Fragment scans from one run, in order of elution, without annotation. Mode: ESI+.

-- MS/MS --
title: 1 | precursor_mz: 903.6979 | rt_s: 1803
mass,Abund
221.198,28
265.262,52
309.356,53
311.304,17
313.368,52
353.355,47
357.351,81
397.395,55
441.322,34
485.451,20
529.363,32
533.376,17
573.434,28
595.637,25
617.548,25
679.463,100
680.613,24
683.603,18
815.599,53
816.688,22
859.792,57
860.720,18

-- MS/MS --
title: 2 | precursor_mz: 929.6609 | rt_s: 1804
mass,Abund
221.274,29
265.111,50
309.314,68
311.224,16
339.340,53
353.294,52
383.303,55
397.355,53
441.351,30
471.454,18
485.434,22
529.432,36
559.610,29
573.382,21
577.700,16
603.303,16
679.569,100
680.657,20
709.426,19
797.689,25
841.681,51
885.618,50

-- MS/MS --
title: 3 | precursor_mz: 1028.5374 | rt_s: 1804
mass,Abund
225.077,6
261.151,23
395.446,5
599.568,4
625.637,4
639.682,4
653.771,4
667.792,6
749.733,100
750.727,42
751.819,17
849.792,79
911.900,5
1009.794,5
1010.979,4
1011.927,5

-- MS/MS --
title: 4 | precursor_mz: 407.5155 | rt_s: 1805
mass,Abund
360.384,100
361.354,25

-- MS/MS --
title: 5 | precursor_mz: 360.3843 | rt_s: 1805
mass,Abund
294.065,30
342.988,100
345.492,54

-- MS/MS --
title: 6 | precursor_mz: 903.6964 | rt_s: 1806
mass,Abund
221.163,40
265.176,43
309.267,45
353.311,50
357.169,88
397.293,42
401.049,19
441.343,24
485.328,28
529.248,21
573.450,28
577.354,14
595.426,15
617.534,15
621.434,16
661.480,18
679.601,100
680.592,13
771.529,19
815.564,45
859.566,57
860.669,19

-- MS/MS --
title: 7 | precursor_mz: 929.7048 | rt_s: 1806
mass,Abund
221.160,32
265.207,35
309.208,64
337.376,22
353.254,54
383.368,76
397.295,42
441.272,50
485.406,28
529.333,36
573.371,28
577.722,22
665.772,20
679.522,100
680.522,20
709.637,23
779.814,24
797.664,31
823.756,21
841.743,40
842.623,25
885.679,69

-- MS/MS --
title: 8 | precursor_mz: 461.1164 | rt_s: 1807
mass,Abund
133.125,8
177.138,7
207.773,6
221.089,13
229.853,9
265.156,7
313.268,7
319.923,9
340.267,100
340.902,36
341.899,7
348.896,39
357.287,6
363.727,6
415.296,4
452.494,50

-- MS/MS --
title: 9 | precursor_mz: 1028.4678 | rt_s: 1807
mass,Abund
261.079,31
545.411,4
749.882,100
750.847,44
751.984,6
849.800,41
911.816,5
1025.760,5

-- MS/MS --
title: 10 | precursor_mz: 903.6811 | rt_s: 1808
mass,Abund
221.125,29
265.052,40
309.244,54
313.360,48
352.788,16
353.422,46
355.284,28
357.287,100
397.236,44
441.205,37
485.404,34
529.349,28
577.459,16
639.548,22
640.372,14
679.562,64
709.502,32
727.608,14
771.546,19
815.563,61
859.516,59
860.716,28

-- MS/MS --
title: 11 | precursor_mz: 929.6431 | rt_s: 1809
mass,Abund
221.192,39
265.209,41
309.338,54
339.340,53
353.213,44
381.435,18
383.143,67
397.337,47
441.443,34
442.456,17
485.389,36
529.383,20
573.475,23
603.516,27
679.558,100
680.593,19
709.474,26
753.525,21
841.653,57
842.591,17
885.528,67
886.679,23

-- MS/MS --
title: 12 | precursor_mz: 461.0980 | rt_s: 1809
mass,Abund
133.039,9
177.180,8
221.117,14
229.758,10
265.051,7
313.383,7
319.861,9
340.251,100
340.997,26
342.036,10
348.916,50
357.308,10
363.693,6
438.880,5

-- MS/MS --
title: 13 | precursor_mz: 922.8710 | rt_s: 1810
mass,Abund
309.219,4
357.261,4
903.608,100
904.715,51
905.753,16

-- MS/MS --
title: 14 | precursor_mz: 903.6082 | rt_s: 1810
mass,Abund
221.224,21
265.219,52
309.297,40
313.248,54
353.258,42
357.252,83
358.308,13
397.290,33
441.399,22
485.364,33
529.203,27
533.332,14
573.348,17
591.409,18
595.621,17
679.425,100
680.562,13
771.645,27
815.664,50
816.669,23
859.635,54
860.738,16

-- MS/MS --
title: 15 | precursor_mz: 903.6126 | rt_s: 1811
mass,Abund
221.244,36
265.217,45
309.281,46
313.261,67
353.191,64
357.232,100
397.340,55
441.343,29
485.322,65
529.321,41
573.407,28
617.407,27
621.480,22
661.458,26
679.485,100
680.538,22
727.591,22
771.589,31
815.761,80
859.656,73
860.575,22
885.500,22

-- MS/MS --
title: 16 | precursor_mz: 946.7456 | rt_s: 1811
mass,Abund
265.107,4
309.190,5
339.279,5
353.266,4
927.693,12
929.687,100
930.650,41
943.815,5

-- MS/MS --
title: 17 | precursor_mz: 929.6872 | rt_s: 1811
mass,Abund
221.223,34
265.233,50
293.335,13
309.224,45
353.254,56
383.296,50
397.337,41
441.241,43
485.374,48
529.377,13
573.300,30
603.370,17
647.555,22
679.439,100
680.544,32
735.419,13
753.744,16
797.651,19
841.685,45
842.687,14
885.683,39
886.783,16

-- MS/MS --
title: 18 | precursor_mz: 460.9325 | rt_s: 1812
mass,Abund
133.103,8
177.186,6
199.112,5
207.766,5
221.252,11
229.739,4
243.132,10
251.782,10
273.832,5
313.311,8
319.794,5
340.361,100
348.757,27
357.283,6
363.863,7
452.337,25
452.958,9

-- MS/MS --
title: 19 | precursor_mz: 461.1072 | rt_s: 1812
mass,Abund
133.120,8
177.159,6
207.792,6
221.273,14
229.751,5
243.292,13
313.257,6
319.922,6
340.412,100
348.892,38
357.248,5
363.747,4
415.163,10
425.108,13
442.924,13
452.469,40

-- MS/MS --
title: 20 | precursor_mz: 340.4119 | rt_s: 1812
mass,Abund
133.128,43
155.146,15
177.106,46
199.239,93
200.215,4
221.231,100
243.240,87
265.230,10
318.210,11

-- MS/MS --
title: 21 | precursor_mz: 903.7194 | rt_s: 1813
mass,Abund
221.168,38
265.274,49
309.361,63
313.238,67
353.248,28
355.426,16
357.285,100
397.414,57
441.284,32
485.317,28
529.399,26
573.484,22
621.280,16
679.481,64
680.566,25
727.626,22
771.320,21
797.466,19
815.709,49
816.701,22
859.678,64
860.449,20

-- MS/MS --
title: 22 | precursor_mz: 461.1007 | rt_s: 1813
mass,Abund
133.092,8
177.177,6
207.777,6
221.233,12
251.796,8
265.232,7
287.262,5
313.301,6
319.934,8
340.389,100
348.794,27
349.406,11
357.282,8
363.801,6
415.072,9
425.006,13
439.080,5
443.075,10
452.321,29
453.058,11

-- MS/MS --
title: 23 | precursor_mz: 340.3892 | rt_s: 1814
mass,Abund
89.086,26
133.136,42
155.090,15
177.180,59
221.168,72
221.918,31
243.277,100
265.171,18
266.023,5
287.241,5
318.335,26

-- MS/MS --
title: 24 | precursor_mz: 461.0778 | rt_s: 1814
mass,Abund
133.115,7
177.224,5
199.159,7
207.760,7
221.270,10
229.848,7
243.186,11
251.729,7
265.171,7
313.262,6
319.953,7
340.413,100
348.905,38
357.381,6
363.924,6
452.508,40

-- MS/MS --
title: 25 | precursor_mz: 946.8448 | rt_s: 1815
mass,Abund
265.175,6
309.225,6
353.338,6
397.288,6
485.313,4
679.429,7
927.717,23
928.935,23
929.681,100
930.655,50
943.885,4
944.748,7

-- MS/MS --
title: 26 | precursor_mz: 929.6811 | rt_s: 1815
mass,Abund
221.210,30
265.262,40
309.227,36
339.249,52
353.301,43
383.330,43
397.271,36
441.431,38
485.432,31
487.586,13
529.354,25
573.435,23
617.447,15
621.405,16
679.448,100
680.454,28
709.508,14
753.559,19
797.842,19
841.589,47
883.686,12
885.767,46

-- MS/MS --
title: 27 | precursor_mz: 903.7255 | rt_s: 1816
mass,Abund
221.137,29
265.319,57
309.332,42
353.389,48
357.200,83
397.427,45
399.446,21
441.365,41
485.413,44
529.465,43
573.525,25
577.427,22
595.618,22
617.547,19
639.658,20
679.436,100
680.496,21
683.619,21
727.780,20
815.691,45
816.672,27
859.846,43

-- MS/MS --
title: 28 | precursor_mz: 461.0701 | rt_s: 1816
mass,Abund
133.073,15
177.180,12
221.247,32
229.911,15
251.748,24
265.282,14
273.891,11
287.272,9
295.693,4
309.250,9
313.311,15
319.898,17
331.280,5
348.907,90
357.215,17
363.721,12
364.444,6
415.450,5
416.749,5
432.433,4
439.054,9
452.507,100

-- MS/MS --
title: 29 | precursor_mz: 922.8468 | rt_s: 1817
mass,Abund
313.319,5
357.175,5
679.476,4
903.757,100
904.706,46
905.715,12

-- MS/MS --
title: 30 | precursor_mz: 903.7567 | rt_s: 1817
mass,Abund
221.182,40
265.271,65
309.264,62
313.341,71
353.213,73
357.299,100
397.240,66
441.274,49
485.321,36
529.392,39
573.412,27
577.696,19
595.620,32
639.477,17
661.171,20
679.456,98
680.453,30
727.572,29
771.547,24
815.668,63
859.695,67
860.698,32

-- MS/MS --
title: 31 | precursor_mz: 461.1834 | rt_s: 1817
mass,Abund
177.161,9
221.126,17
229.789,10
243.306,18
251.787,15
265.278,11
273.772,5
287.241,6
295.873,5
313.330,11
319.710,7
340.240,100
340.915,41
341.962,13
348.930,56
357.297,10
363.707,7
415.129,13
425.037,18
442.981,20
452.520,55
459.490,5

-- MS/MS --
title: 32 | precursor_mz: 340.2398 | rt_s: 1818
mass,Abund
89.125,20
133.061,29
155.170,18
177.104,41
177.956,8
195.131,5
221.189,100
265.113,11
287.191,4
296.706,13
318.339,18

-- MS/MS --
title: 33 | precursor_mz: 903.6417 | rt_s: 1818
mass,Abund
221.163,36
265.256,60
309.215,60
313.377,67
353.336,41
357.254,85
358.376,17
397.312,35
441.248,49
485.307,37
529.327,22
533.419,14
573.402,17
595.484,14
639.614,19
679.583,100
680.606,31
772.733,17
815.615,58
859.661,67
860.687,17
885.470,19

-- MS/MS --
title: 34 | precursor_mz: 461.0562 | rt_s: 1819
mass,Abund
177.155,5
199.080,5
207.791,6
251.801,8
265.214,6
313.349,7
320.046,6
340.397,100
348.860,37
357.279,6
363.936,8
452.350,29
453.033,13

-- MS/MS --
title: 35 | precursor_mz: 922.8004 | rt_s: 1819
mass,Abund
313.324,5
353.273,5
357.411,5
903.661,100
904.667,48
905.703,14

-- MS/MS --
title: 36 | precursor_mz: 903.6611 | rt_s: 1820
mass,Abund
221.156,55
265.158,74
309.262,69
313.287,80
353.264,59
357.314,95
358.317,20
397.276,61
441.242,34
485.357,36
529.335,43
551.573,23
573.388,31
595.547,24
617.391,20
679.465,100
771.599,26
797.691,21
815.626,43
816.747,23
859.623,66
860.564,33

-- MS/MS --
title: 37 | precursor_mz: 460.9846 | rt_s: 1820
mass,Abund
133.154,21
177.230,15
207.796,17
229.774,19
243.253,34
265.213,16
287.121,11
309.135,8
313.333,14
319.886,16
348.911,100
357.231,16
363.700,15
393.114,8
415.163,29
416.858,7
425.056,41
439.080,12
442.915,32
443.852,7
452.308,76
452.983,26

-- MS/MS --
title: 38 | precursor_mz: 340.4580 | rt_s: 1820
mass,Abund
133.119,52
177.150,52
195.115,8
199.245,100
221.148,69
221.774,9
243.303,86
244.249,4
265.321,15
287.280,5
318.294,14

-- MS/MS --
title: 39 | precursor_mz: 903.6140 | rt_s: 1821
mass,Abund
221.215,23
265.173,59
309.245,55
313.282,70
353.241,39
357.328,100
397.229,27
441.162,28
485.343,35
529.286,30
551.378,20
573.415,41
577.391,19
591.334,18
617.367,21
639.568,30
679.462,88
680.501,38
771.616,22
815.650,51
816.754,20
859.701,62

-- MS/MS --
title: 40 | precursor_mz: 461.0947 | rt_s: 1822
mass,Abund
133.135,6
177.123,5
207.756,4
221.261,9
243.199,10
265.287,5
273.796,5
313.360,6
319.755,5
340.415,100
341.965,7
348.958,34
357.294,7
363.956,5
452.526,35

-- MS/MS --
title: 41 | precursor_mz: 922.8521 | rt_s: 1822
mass,Abund
265.185,5
309.253,4
313.288,4
357.294,6
903.700,100
904.707,49
905.666,15

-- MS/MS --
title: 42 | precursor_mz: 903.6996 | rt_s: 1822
mass,Abund
221.159,55
265.221,41
309.268,75
353.250,70
357.311,100
397.249,47
441.320,54
485.364,39
529.303,25
573.442,20
595.496,18
639.650,21
679.498,71
680.442,27
683.503,20
771.484,29
797.569,27
815.669,56
816.637,23
859.708,59
860.759,27
885.523,17

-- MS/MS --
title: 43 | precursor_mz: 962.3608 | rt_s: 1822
mass,Abund
261.114,32
385.313,6
451.515,5
453.368,9
521.570,8
589.608,9
663.407,8
683.751,53
684.724,23
685.760,11
781.687,100
782.738,40
783.742,87
845.792,6
916.097,6
937.719,6
941.896,6
943.580,21
944.958,22
945.585,65
946.766,17
959.753,5

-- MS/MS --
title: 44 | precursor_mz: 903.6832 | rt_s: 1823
mass,Abund
221.249,29
265.175,51
309.175,42
353.244,51
357.361,100
358.369,18
397.359,71
441.309,61
485.348,39
529.235,33
533.096,16
551.586,15
573.306,30
595.493,24
679.549,87
680.577,19
683.626,15
771.686,28
815.781,60
859.661,59
860.664,15
885.283,16

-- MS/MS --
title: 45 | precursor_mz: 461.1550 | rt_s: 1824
mass,Abund
177.204,5
221.255,11
229.740,7
243.139,9
251.816,11
265.253,6
287.169,4
313.312,7
319.717,4
340.421,100
348.907,33
357.259,7
364.033,7
439.066,4
452.404,46

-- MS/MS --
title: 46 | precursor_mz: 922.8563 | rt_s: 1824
mass,Abund
265.176,4
357.337,6
679.485,4
903.656,100
904.651,47
905.676,15

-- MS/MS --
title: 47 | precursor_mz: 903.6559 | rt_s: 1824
mass,Abund
219.165,15
221.128,42
265.231,39
309.333,48
313.192,77
353.298,56
357.227,100
358.330,21
397.379,57
441.351,36
485.406,25
529.371,29
573.468,29
595.680,16
639.486,26
679.540,78
683.630,25
771.590,16
797.630,15
815.684,39
859.716,67
860.889,35

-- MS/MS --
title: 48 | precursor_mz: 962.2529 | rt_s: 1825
mass,Abund
217.261,4
257.187,4
261.126,32
275.097,5
357.439,6
406.414,5
425.436,5
463.561,4
521.569,4
563.553,4
683.779,52
684.839,21
781.696,100
782.693,46
783.821,29
941.782,7
943.228,8
943.912,12
945.091,17
945.702,26
946.710,15
959.836,6

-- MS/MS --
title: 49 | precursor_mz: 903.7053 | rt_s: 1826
mass,Abund
221.180,47
265.208,58
309.214,53
353.313,73
357.317,95
397.348,60
441.161,56
485.344,46
529.285,39
573.291,29
577.153,22
595.623,25
639.620,33
661.464,24
679.356,100
709.467,35
727.801,23
771.676,40
797.662,25
815.683,62
859.684,85
860.698,40

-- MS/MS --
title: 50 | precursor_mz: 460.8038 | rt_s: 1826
mass,Abund
133.081,7
177.127,5
199.221,6
221.206,11
243.296,11
251.804,8
265.222,6
287.171,4
313.286,6
319.874,6
340.401,100
341.331,4
341.948,8
348.909,35
357.324,7
363.867,7
439.086,5
452.402,30
453.048,7

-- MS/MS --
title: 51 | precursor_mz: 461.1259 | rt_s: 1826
mass,Abund
133.125,8
177.205,7
199.228,8
207.808,5
221.262,10
243.288,12
251.769,12
265.320,7
273.871,5
295.931,5
313.289,4
319.936,7
340.369,100
348.756,31
357.221,6
363.958,7
392.916,6
415.106,14
424.927,24
442.958,25
452.338,32
453.006,13

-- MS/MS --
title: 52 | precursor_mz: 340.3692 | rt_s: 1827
mass,Abund
89.061,24
133.146,35
155.145,15
168.143,5
177.209,52
221.277,86
243.286,100
265.269,16
287.229,4
296.220,18
296.959,8
318.348,22

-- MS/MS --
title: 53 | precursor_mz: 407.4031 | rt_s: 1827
mass,Abund
360.439,100
361.435,22

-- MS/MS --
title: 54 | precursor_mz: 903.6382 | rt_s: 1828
mass,Abund
221.179,34
265.206,51
309.129,62
313.296,71
353.225,53
357.299,98
397.231,39
441.301,36
485.197,40
486.345,17
529.340,15
573.265,24
617.444,17
621.328,19
679.471,100
683.746,25
709.494,15
771.484,27
815.798,73
816.846,19
859.748,71
860.664,18

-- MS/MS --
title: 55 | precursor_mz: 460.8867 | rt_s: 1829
mass,Abund
133.137,7
177.165,6
199.210,6
207.757,5
221.230,12
243.256,10
251.802,9
265.197,7
287.259,5
313.180,7
319.849,7
340.376,100
348.723,27
357.142,7
364.000,7
439.003,4
452.342,23
453.051,8

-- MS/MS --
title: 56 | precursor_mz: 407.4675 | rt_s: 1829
mass,Abund
360.360,100
361.374,24

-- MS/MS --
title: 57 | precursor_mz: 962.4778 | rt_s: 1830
mass,Abund
225.148,5
261.096,26
274.180,5
311.332,22
385.346,5
493.486,5
561.398,5
563.590,5
577.567,5
589.606,7
683.661,55
684.730,33
685.728,5
781.713,100
782.732,51
783.656,53
845.646,6
943.808,16
944.963,8
945.693,28
946.677,11
960.690,5

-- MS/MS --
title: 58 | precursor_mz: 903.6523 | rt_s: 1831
mass,Abund
219.203,16
265.241,62
267.187,17
309.262,88
313.236,79
353.430,43
357.195,69
397.367,52
441.454,47
485.454,35
529.476,22
551.506,17
595.658,18
639.551,18
679.517,100
683.702,16
753.460,18
771.449,19
815.549,44
816.379,21
859.623,61
860.807,33

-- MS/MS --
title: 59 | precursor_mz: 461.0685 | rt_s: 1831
mass,Abund
133.118,7
177.177,6
199.145,5
229.803,7
243.257,10
273.871,5
313.327,5
319.745,4
340.418,100
341.782,12
348.901,37
357.320,7
363.922,9
439.040,5
452.509,43

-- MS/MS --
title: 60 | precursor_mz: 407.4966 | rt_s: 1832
mass,Abund
360.382,100
361.335,28

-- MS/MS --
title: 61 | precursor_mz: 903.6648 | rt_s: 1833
mass,Abund
221.228,42
265.303,39
309.314,81
353.326,47
357.243,87
397.362,51
441.407,51
485.496,43
529.342,27
551.470,20
573.404,34
591.492,19
639.558,19
679.477,100
680.623,20
683.599,21
771.527,37
797.531,25
815.663,61
816.732,35
859.624,43
885.449,20

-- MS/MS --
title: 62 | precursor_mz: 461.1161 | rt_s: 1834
mass,Abund
199.159,5
221.259,14
243.133,10
251.723,8
265.285,4
313.278,5
319.877,8
340.413,100
348.735,28
357.189,6
364.057,8
452.361,38
453.026,13

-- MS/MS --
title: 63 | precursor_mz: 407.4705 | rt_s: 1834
mass,Abund
360.365,100
361.422,26

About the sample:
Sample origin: Halococcoides cellulosivorans
MS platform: LTQ XL
Preparation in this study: Freeze-dried biomass extracted by modified Bligh-Dyer, redissolved in hexane:isopropanol:water, analysed by normal-phase HPLC-ion trap MS (LTQ XL).
Material: archaeal biomass lipid extract
Setting: hypersaline lake isolate
Dataset: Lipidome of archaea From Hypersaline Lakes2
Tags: amylolytic natronoarchaea, sulfur-respiring haloarchaea, hypersaline lakes, lipids, archaea
